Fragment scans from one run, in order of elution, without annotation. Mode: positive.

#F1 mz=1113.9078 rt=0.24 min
m/z (Th),relative abundance
126.055,0.11
138.056,0.29
139.060,0.09
163.059,0.11
168.066,0.44
186.076,0.17
204.087,1.00
274.092,0.16
347.103,0.10
366.139,0.43
367.144,0.08
509.158,0.08
528.189,0.26
1111.368,0.07

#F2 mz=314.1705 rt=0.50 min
m/z (Th),relative abundance
158.013,0.37
176.023,0.19
178.037,0.25
207.045,0.25
211.040,0.29
216.053,0.20
217.119,1.00
222.026,0.29
235.038,0.44
243.025,0.19
253.051,0.37
269.042,0.27
271.062,0.52
273.045,0.28

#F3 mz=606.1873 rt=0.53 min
m/z (Th),relative abundance
113.023,0.03
116.072,0.03
126.056,0.03
126.080,0.12
128.046,0.14
131.034,0.03
141.018,0.08
154.060,0.03
159.030,0.05
172.072,1.00
173.076,0.08
217.118,0.04
348.104,0.78
349.107,0.14

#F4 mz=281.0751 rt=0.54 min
m/z (Th),relative abundance
91.056,0.08
96.033,0.07
100.023,0.08
107.035,0.07
110.073,0.07
120.077,0.08
126.038,0.06
135.031,0.18
136.079,0.07
138.053,0.06
151.062,0.08
152.057,1.00
153.039,0.11
179.055,0.07

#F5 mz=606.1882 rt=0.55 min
m/z (Th),relative abundance
113.022,0.06
126.060,0.06
126.081,0.17
128.046,0.09
129.054,0.04
131.032,0.06
141.018,0.11
154.063,0.05
159.032,0.05
172.072,1.00
173.075,0.11
217.120,0.15
348.104,0.96
349.108,0.13

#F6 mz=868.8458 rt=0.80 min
m/z (Th),relative abundance
121.026,0.14
167.033,0.25
197.046,0.16
204.086,0.34
217.120,0.16
256.083,0.18
274.092,1.00
275.095,0.15
292.104,0.29
348.104,0.20
555.243,0.26
573.248,0.34
603.294,0.19
789.359,0.29

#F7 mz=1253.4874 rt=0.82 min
m/z (Th),relative abundance
126.055,0.15
168.065,0.13
186.077,0.36
189.086,0.15
204.087,1.00
274.092,0.71
292.103,0.54
306.166,0.35
495.182,0.54
496.182,0.13
509.246,0.25
657.234,0.15
800.341,0.20
1253.488,0.14

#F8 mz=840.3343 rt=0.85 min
m/z (Th),relative abundance
167.034,0.19
186.077,0.12
197.045,0.11
204.087,0.31
215.054,0.11
217.120,0.24
274.091,1.00
275.095,0.10
292.102,0.26
480.208,0.15
498.222,0.19
516.228,0.10
732.342,0.22
733.345,0.20

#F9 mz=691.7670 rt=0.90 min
m/z (Th),relative abundance
121.028,0.18
126.054,0.18
151.040,0.15
167.033,0.31
168.067,0.14
179.034,0.13
186.076,0.27
197.044,0.26
204.088,0.46
217.118,0.20
219.135,0.17
274.092,1.00
292.102,0.38
435.207,0.29

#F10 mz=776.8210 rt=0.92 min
m/z (Th),relative abundance
121.030,0.15
151.038,0.18
167.034,0.25
168.067,0.15
179.031,0.15
197.045,0.28
204.087,0.31
274.092,1.00
275.096,0.21
292.104,0.39
399.181,0.20
498.254,0.13
516.264,0.15
605.311,0.33

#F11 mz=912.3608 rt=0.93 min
m/z (Th),relative abundance
138.054,0.10
167.034,0.10
197.043,0.14
204.086,0.15
215.058,0.15
232.082,0.13
256.080,0.17
274.093,1.00
275.096,0.12
292.100,0.38
642.267,0.11
660.283,0.22
876.395,0.27
877.400,0.10

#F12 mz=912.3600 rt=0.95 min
m/z (Th),relative abundance
167.033,0.11
179.034,0.11
186.077,0.12
197.046,0.16
204.087,0.17
215.056,0.13
217.118,0.10
256.083,0.13
274.091,1.00
275.095,0.12
292.101,0.23
660.282,0.20
876.394,0.27
877.398,0.12

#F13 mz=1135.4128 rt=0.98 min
m/z (Th),relative abundance
138.055,0.28
167.033,0.13
168.066,0.38
186.076,0.26
204.087,1.00
205.091,0.12
274.092,0.83
275.098,0.10
292.102,0.57
366.140,0.94
367.142,0.14
528.190,0.12
657.233,0.30
658.235,0.13

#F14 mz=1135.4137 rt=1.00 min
m/z (Th),relative abundance
126.053,0.11
138.056,0.33
167.033,0.11
168.065,0.34
186.077,0.19
197.045,0.12
204.087,1.00
205.091,0.11
274.092,0.80
275.094,0.16
292.103,0.52
366.139,0.68
528.193,0.12
657.232,0.24

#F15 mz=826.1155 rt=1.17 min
m/z (Th),relative abundance
144.083,0.06
146.061,0.09
159.090,0.05
179.031,0.02
188.070,0.39
189.073,0.06
190.078,0.02
205.097,0.12
393.973,0.02
488.121,0.03
539.997,0.03
622.027,1.00
623.035,0.30
624.040,0.03

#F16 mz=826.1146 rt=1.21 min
m/z (Th),relative abundance
146.056,0.06
147.068,0.04
150.055,0.04
159.094,0.05
188.071,0.31
189.076,0.08
204.093,0.04
205.096,0.14
206.094,0.05
265.936,0.03
274.091,0.06
622.028,1.00
623.031,0.24
624.036,0.04

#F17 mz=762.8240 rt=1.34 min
m/z (Th),relative abundance
121.030,0.19
126.056,0.16
138.054,0.23
167.036,0.17
197.046,0.34
201.126,0.22
204.087,0.28
214.067,0.15
274.092,1.00
275.101,0.25
292.103,0.41
324.137,0.22
460.238,0.21
577.321,0.36

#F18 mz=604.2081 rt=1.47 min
m/z (Th),relative abundance
106.065,0.28
147.092,0.21
151.086,0.28
160.044,0.28
174.060,0.30
175.086,0.69
189.071,0.21
261.100,0.34
262.086,0.18
279.120,0.32
307.112,0.90
308.117,0.43
324.138,1.00
325.140,0.18

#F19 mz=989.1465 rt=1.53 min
m/z (Th),relative abundance
151.088,0.11
160.042,0.09
174.058,0.12
175.086,0.16
189.070,0.09
191.085,0.09
261.105,0.07
279.116,0.17
307.110,0.43
308.113,0.12
324.137,1.00
325.140,0.22
368.128,0.32
369.130,0.08

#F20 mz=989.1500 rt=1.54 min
m/z (Th),relative abundance
106.064,0.07
151.087,0.13
160.042,0.09
174.059,0.11
175.087,0.11
191.086,0.16
209.092,0.07
261.104,0.06
279.116,0.12
307.111,0.46
324.138,1.00
325.142,0.17
326.134,0.08
368.127,0.32

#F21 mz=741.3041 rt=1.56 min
m/z (Th),relative abundance
167.034,0.30
179.035,0.20
186.077,0.17
197.045,0.29
204.088,0.23
214.074,0.15
229.117,0.22
256.083,0.16
274.092,1.00
292.104,0.33
306.166,0.32
399.185,0.15
534.275,0.39
535.277,0.17

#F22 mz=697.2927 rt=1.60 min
m/z (Th),relative abundance
121.030,0.22
126.052,0.18
167.035,0.26
179.033,0.23
186.075,0.32
197.044,0.52
204.086,0.32
228.135,0.22
232.080,0.16
274.092,1.00
275.100,0.24
292.099,0.32
428.247,0.17
446.258,0.29

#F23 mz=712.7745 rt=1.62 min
m/z (Th),relative abundance
121.028,0.30
126.053,0.30
151.038,0.27
179.034,0.83
186.075,0.27
197.045,0.41
204.088,0.53
219.134,0.32
256.083,0.35
274.091,1.00
292.101,0.33
316.103,0.64
334.111,0.32
435.210,0.38

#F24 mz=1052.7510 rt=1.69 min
m/z (Th),relative abundance
126.055,0.10
167.035,0.12
186.077,0.29
197.046,0.13
204.086,0.37
205.089,0.09
256.082,0.09
274.092,1.00
275.095,0.18
292.102,0.35
293.105,0.09
324.137,0.15
366.143,0.10
495.181,0.10

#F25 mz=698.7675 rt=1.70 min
m/z (Th),relative abundance
121.029,0.13
126.055,0.14
167.034,0.30
179.034,0.13
186.076,0.15
197.045,0.29
204.088,0.22
247.111,0.15
274.092,1.00
275.094,0.13
292.103,0.22
316.133,0.13
446.258,0.12
449.206,0.17

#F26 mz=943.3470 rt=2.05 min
m/z (Th),relative abundance
114.037,0.02
160.044,1.00
161.046,0.06
162.039,0.03
191.082,0.11
337.252,0.03
350.116,0.49
351.120,0.07
462.267,0.19
463.269,0.04
478.261,0.04
480.277,0.07
498.287,0.05
865.400,0.02

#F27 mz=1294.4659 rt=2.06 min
m/z (Th),relative abundance
160.043,0.79
191.083,0.10
350.116,1.00
351.120,0.25
462.268,0.55
463.270,0.21
464.271,0.08
480.276,0.34
481.276,0.14
498.287,0.38
499.288,0.10
516.291,0.10
865.406,0.19
866.407,0.09

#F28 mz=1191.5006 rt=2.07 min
m/z (Th),relative abundance
337.252,0.11
462.267,1.00
463.270,0.27
464.268,0.08
480.277,0.62
481.280,0.20
498.288,0.58
499.291,0.18
516.298,0.13
1013.576,0.11
1014.579,0.06
1031.588,0.12
1032.591,0.06
1111.542,0.08

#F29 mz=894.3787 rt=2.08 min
m/z (Th),relative abundance
126.022,0.04
227.144,0.03
319.241,0.05
337.251,0.25
338.255,0.07
462.267,1.00
463.269,0.30
464.267,0.10
480.276,0.42
481.278,0.13
482.277,0.06
498.287,0.28
499.290,0.09
516.299,0.04

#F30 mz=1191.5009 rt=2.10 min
m/z (Th),relative abundance
337.251,0.12
462.267,1.00
463.268,0.27
464.267,0.10
480.277,0.84
481.281,0.24
482.276,0.06
498.287,0.55
499.290,0.18
516.297,0.12
1013.578,0.10
1014.576,0.07
1031.584,0.12
1032.592,0.07

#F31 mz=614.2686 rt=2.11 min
m/z (Th),relative abundance
126.021,0.15
199.149,0.08
208.063,0.11
209.132,0.12
213.165,0.13
227.142,0.11
319.243,0.17
337.252,0.50
338.253,0.15
462.267,1.00
463.269,0.43
464.266,0.15
480.275,0.16
481.279,0.08

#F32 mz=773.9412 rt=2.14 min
m/z (Th),relative abundance
126.022,0.50
159.118,0.05
319.241,0.06
337.252,0.26
338.256,0.06
355.262,0.16
356.266,0.05
462.266,0.52
463.270,0.17
464.267,0.04
480.277,1.00
481.280,0.29
482.278,0.08
498.287,0.11

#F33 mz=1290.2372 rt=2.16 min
m/z (Th),relative abundance
126.022,0.07
337.253,0.05
462.266,0.27
463.270,0.08
480.277,1.00
481.280,0.30
482.279,0.10
498.287,0.24
499.291,0.08
500.289,0.03
516.300,0.10
1031.588,0.21
1032.589,0.12
1033.592,0.08

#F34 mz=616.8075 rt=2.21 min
m/z (Th),relative abundance
120.080,0.34
136.076,0.89
167.070,0.29
173.059,0.28
181.046,0.23
207.113,0.81
208.114,0.28
213.086,0.37
235.108,1.00
305.163,0.20
360.153,0.34
538.320,0.46
539.999,0.26
614.235,0.21

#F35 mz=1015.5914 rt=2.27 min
m/z (Th),relative abundance
126.024,0.05
337.252,0.22
338.255,0.07
462.266,1.00
463.270,0.50
464.269,0.12
479.262,0.06
480.278,0.41
481.279,0.17
482.276,0.07
498.287,0.20
499.291,0.10
500.282,0.05
516.295,0.08

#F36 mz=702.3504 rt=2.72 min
m/z (Th),relative abundance
126.022,0.26
149.096,0.10
160.042,0.12
165.092,1.00
166.096,0.13
199.019,0.14
234.115,0.08
353.178,0.07
362.235,0.08
374.237,0.25
375.236,0.09
508.307,0.09
601.372,0.19
602.375,0.16

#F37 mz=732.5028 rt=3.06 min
m/z (Th),relative abundance
252.270,0.01
264.268,0.01
265.253,0.01
270.278,0.02
282.279,0.19
283.282,0.04
300.289,0.25
301.293,0.05
318.300,1.00
319.303,0.20
320.305,0.03

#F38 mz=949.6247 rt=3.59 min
m/z (Th),relative abundance
104.107,0.19
105.112,0.02
184.074,0.34
185.077,0.02
459.248,0.04
460.252,0.02
478.326,0.08
479.338,0.02
496.339,1.00
497.342,0.27
498.347,0.06
518.321,0.05
519.315,0.02
520.316,0.02

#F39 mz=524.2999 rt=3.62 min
m/z (Th),relative abundance
86.097,0.04
104.108,0.19
125.000,0.08
184.074,1.00
185.076,0.05
223.999,0.05
258.004,0.06
282.008,0.06
300.017,0.05
314.028,0.05
478.328,0.12
496.234,0.05
496.338,0.08
497.342,0.05

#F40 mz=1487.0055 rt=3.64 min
m/z (Th),relative abundance
104.107,0.06
184.074,0.09
478.328,0.03
496.341,1.00
497.343,0.22
498.346,0.05
510.356,0.02
599.439,0.03
991.671,0.45
992.676,0.23
993.677,0.07
994.679,0.01

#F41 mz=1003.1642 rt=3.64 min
m/z (Th),relative abundance
104.107,0.38
184.075,0.34
459.249,0.28
460.252,0.05
478.329,0.05
496.339,1.00
497.343,0.28
498.347,0.07
510.356,0.05
518.321,0.78
519.324,0.18
520.327,0.05
991.674,0.13
992.671,0.07

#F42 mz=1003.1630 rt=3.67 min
m/z (Th),relative abundance
104.106,0.25
184.074,1.00
459.246,0.22
460.247,0.13
462.265,0.14
478.341,0.13
496.337,0.60
497.345,0.23
508.343,0.15
518.319,0.47
519.321,0.21
522.353,0.21
523.360,0.13
568.347,0.11

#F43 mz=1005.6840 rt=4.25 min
m/z (Th),relative abundance
104.107,0.13
105.111,0.02
184.074,0.55
185.076,0.03
258.108,0.03
341.303,0.02
487.268,0.03
506.359,0.05
507.363,0.03
524.370,1.00
525.371,0.32
526.287,0.03
526.375,0.04
546.351,0.03

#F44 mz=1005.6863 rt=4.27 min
m/z (Th),relative abundance
104.107,0.18
111.889,0.03
184.026,0.02
184.074,0.46
185.079,0.02
341.304,0.02
342.308,0.02
506.363,0.05
507.371,0.05
524.370,1.00
525.176,0.02
525.372,0.35
526.376,0.04
546.350,0.03

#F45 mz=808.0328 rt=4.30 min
m/z (Th),relative abundance
104.107,0.50
146.980,0.09
164.990,0.08
184.074,0.22
341.304,0.05
487.276,1.00
488.285,0.40
489.288,0.08
506.380,0.06
524.328,0.06
546.351,0.88
547.354,0.28
548.355,0.08
805.534,0.06

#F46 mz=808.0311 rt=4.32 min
m/z (Th),relative abundance
104.107,0.68
105.110,0.16
119.090,0.05
146.983,0.15
164.984,0.05
184.073,0.27
341.305,0.07
487.277,0.72
488.280,0.26
489.278,0.09
524.364,0.05
546.352,1.00
547.354,0.20
548.356,0.07

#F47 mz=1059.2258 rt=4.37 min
m/z (Th),relative abundance
104.107,0.48
184.073,0.48
487.282,0.40
488.277,0.12
506.355,0.11
524.370,1.00
525.375,0.24
526.378,0.09
536.364,0.07
538.382,0.07
546.351,0.86
547.356,0.19
1047.736,0.14
1048.738,0.11

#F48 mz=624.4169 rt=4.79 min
m/z (Th),relative abundance
165.092,0.39
166.096,0.06
331.955,0.02
351.960,0.02
393.969,0.04
413.977,0.02
415.973,0.02
455.986,0.04
475.994,0.04
477.989,0.07
540.005,0.16
541.009,0.02
558.015,0.06
622.029,1.00

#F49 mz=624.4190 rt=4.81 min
m/z (Th),relative abundance
165.091,0.27
166.095,0.03
289.944,0.02
331.954,0.02
393.970,0.05
413.978,0.02
415.975,0.03
455.987,0.02
475.992,0.04
477.987,0.05
540.007,0.13
541.009,0.02
558.018,0.04
622.029,1.00

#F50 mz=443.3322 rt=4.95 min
m/z (Th),relative abundance
107.089,0.03
137.131,0.03
160.174,0.03
162.141,0.03
165.091,0.17
175.111,0.07
176.993,0.05
184.894,0.05
197.068,0.03
261.131,0.04
424.895,0.04
425.343,0.03
441.231,0.04
443.333,1.00

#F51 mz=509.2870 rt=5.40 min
m/z (Th),relative abundance
125.002,0.03
129.072,0.03
171.116,0.03
184.076,0.05
189.050,0.04
226.077,0.03
241.275,0.03
252.102,0.03
257.079,0.05
313.266,0.03
325.140,0.04
423.250,0.03
447.780,0.03
509.287,1.00

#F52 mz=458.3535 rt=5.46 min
m/z (Th),relative abundance
143.998,0.19
174.107,0.14
184.886,0.19
223.093,0.16
227.145,0.23
252.887,0.15
261.146,0.16
458.352,1.00

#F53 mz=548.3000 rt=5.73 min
m/z (Th),relative abundance
104.062,0.06
107.087,0.05
111.043,0.11
119.086,1.00
120.069,0.06
120.090,0.15
121.091,0.05
133.066,0.28
135.079,0.14
145.104,0.06
243.108,0.05
263.127,0.24
300.275,0.06
441.327,0.05

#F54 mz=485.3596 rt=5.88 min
m/z (Th),relative abundance
184.075,0.11
252.152,0.07
341.297,0.06
483.385,0.06
485.359,1.00

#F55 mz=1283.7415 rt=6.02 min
m/z (Th),relative abundance
84.114,0.07
126.056,0.14
184.070,0.07
186.078,0.08
204.088,0.08
305.988,0.07
366.138,0.17
367.151,0.07
573.529,0.06
723.487,0.04
794.521,0.05
1060.852,0.07
1283.740,1.00

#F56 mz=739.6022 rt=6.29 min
m/z (Th),relative abundance
126.061,0.11
146.092,0.09
146.979,0.09
184.074,0.58
184.893,0.10
185.076,0.25
186.080,0.10
201.148,0.09
337.258,0.09
381.295,1.00
382.300,0.35
494.384,0.09
625.860,0.09
737.584,0.12

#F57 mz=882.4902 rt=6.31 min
m/z (Th),relative abundance
104.106,0.09
112.113,0.05
146.986,0.05
265.197,0.05
277.902,0.05
284.002,0.07
289.989,0.07
305.982,1.00
306.984,0.13
578.519,0.05
605.544,0.07
606.547,0.05
820.533,0.06
882.492,0.22

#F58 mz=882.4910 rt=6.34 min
m/z (Th),relative abundance
104.106,0.17
121.098,0.12
146.987,0.17
268.017,0.11
284.000,0.09
289.980,0.13
305.980,1.00
306.982,0.18
307.981,0.13
501.137,0.11
577.464,0.09
599.183,0.10
880.463,0.09
882.488,0.41

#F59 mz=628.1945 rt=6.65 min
m/z (Th),relative abundance
167.057,0.25
223.063,0.53
225.044,0.81
226.045,0.26
285.010,0.45
299.062,0.91
331.106,0.28
343.103,0.30
355.068,1.00
356.069,0.37
357.067,0.34
359.031,0.39
373.078,0.30
429.090,0.26

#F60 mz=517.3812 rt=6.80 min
m/z (Th),relative abundance
389.270,0.08
474.890,0.07
489.368,0.05
515.367,0.05
517.386,1.00

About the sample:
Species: Mus musculus
Mass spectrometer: impact
Genotype: ApoE knockout
Material: feces
Title: ApoE-Knockout Mice Hypoxia Antibiotics
Tags: Fecal, Mouse, Hypoxia
